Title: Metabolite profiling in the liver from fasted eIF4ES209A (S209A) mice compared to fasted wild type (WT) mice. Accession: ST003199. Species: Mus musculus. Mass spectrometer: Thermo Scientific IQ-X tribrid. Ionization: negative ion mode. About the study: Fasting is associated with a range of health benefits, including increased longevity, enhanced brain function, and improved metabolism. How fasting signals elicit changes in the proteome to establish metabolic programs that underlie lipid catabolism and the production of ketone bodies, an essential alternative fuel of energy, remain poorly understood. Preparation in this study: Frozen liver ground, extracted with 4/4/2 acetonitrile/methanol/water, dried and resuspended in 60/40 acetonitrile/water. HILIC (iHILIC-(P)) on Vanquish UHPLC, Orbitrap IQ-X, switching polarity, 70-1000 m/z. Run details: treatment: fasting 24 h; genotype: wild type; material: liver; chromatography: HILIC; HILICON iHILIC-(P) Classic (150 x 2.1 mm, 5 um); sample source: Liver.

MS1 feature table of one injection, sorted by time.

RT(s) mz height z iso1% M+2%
355 287.125 2.2e4 - - -
355 392.114 2.1e4 - - -
355 96.973 1.8e4 - - -
355 311.115 1.7e4 - - -
355 88.043 1.5e4 - - -
355 129.024 1.5e4 - - -
355 288.091 1.3e4 - - -
355 88.042 1.2e4 - - -
355 157.087 1.1e4 - - -
355 129.025 1.1e4 - - -
356 366.080 5.6e4 - - -
356 421.165 4.8e4 1 18 -
356 245.043 1.0e4 - - -
356 96.974 9.9e3 - - -
356 117.069 9.7e3 - - -
358 128.072 9.2e4 - - -
358 292.167 9.9e3 - - -
359 111.020 1.2e5 1 4 -
359 287.052 1.2e5 1 10 -
359 325.095 4.1e4 - - -
359 144.067 3.4e4 - - -
359 91.040 2.5e4 - - -
359 114.902 2.1e4 - - -
359 341.027 1.8e4 - - -
359 223.798 1.4e4 - - -
359 245.114 1.1e4 - - -
359 162.059 9.7e3 - - -
359 76.023 9.1e3 - - -
359 225.796 8.7e3 - - -
361 376.118 1.1e5 1 17 -
361 74.025 6.2e4 - - -
361 274.112 5.1e4 1 10 -
361 253.086 4.9e4 - - -
361 567.144 3.8e4 - - -
361 475.095 3.3e4 1 24 -
361 130.931 3.3e4 - - -
361 264.109 3.0e4 - - -
361 152.996 2.6e4 - - -
361 850.165 2.4e4 - - -
361 424.060 2.2e4 - - -
361 494.156 2.1e4 - - -
361 82.030 1.8e4 - - -
361 424.579 1.8e4 2 32 -
361 362.103 1.8e4 - - -
361 132.929 1.5e4 - - -
361 254.015 1.4e4 - - -
361 94.030 1.2e4 - - -
361 95.980 1.2e4 - - -
361 449.116 1.1e4 - - -
361 208.074 1.1e4 - - -
361 357.067 1.1e4 - - -
361 221.800 9.2e3 - - -
361 589.126 8.8e3 - - -
363 123.902 1.5e5 - - -
363 139.984 1.3e5 - - -
363 75.009 1.3e5 1 6 4
363 125.900 6.5e4 - - -
363 295.084 4.8e4 - - -
363 226.039 4.6e4 - - -
363 215.092 4.3e4 - - -
363 194.068 3.5e4 - - -
363 132.067 2.8e4 - - -
363 288.182 2.4e4 - - -
363 129.056 2.3e4 - - -
363 114.936 2.2e4 - - -
363 369.104 1.3e4 - - -
363 141.980 1.3e4 - - -
363 294.088 1.3e4 - - -
363 324.073 1.2e4 - - -
363 152.535 1.2e4 - - -
363 270.101 1.1e4 - - -
364 332.171 8.8e4 1 16 -
364 189.077 7.9e4 1 8 -
364 203.092 2.4e4 - - -
364 196.047 1.2e4 - - -
364 229.108 9.9e3 - - -
364 174.041 9.1e3 - - -
364 419.105 8.8e3 - - -
366 135.025 3.2e4 - - -
366 276.127 2.3e4 - - -
366 153.042 1.8e4 - - -
366 72.993 1.7e4 - - -
366 135.039 1.2e4 - - -
367 278.056 8.0e4 - - -
367 313.023 4.9e4 - - -
367 114.058 3.7e4 - - -
367 293.049 3.2e4 - - -
367 299.063 3.2e4 - - -
367 271.067 2.5e4 - - -
367 191.056 2.4e4 - - -
367 346.118 2.0e4 - - -
367 335.979 1.7e4 - - -
367 157.012 1.7e4 - - -
367 290.088 1.4e4 - - -
367 309.046 1.2e4 - - -
367 202.083 9.3e3 - - -
369 135.034 1.2e5 1 4 64
369 327.057 8.2e4 1 13 -
369 135.026 3.3e4 - - -
369 356.120 2.6e4 1 15 -
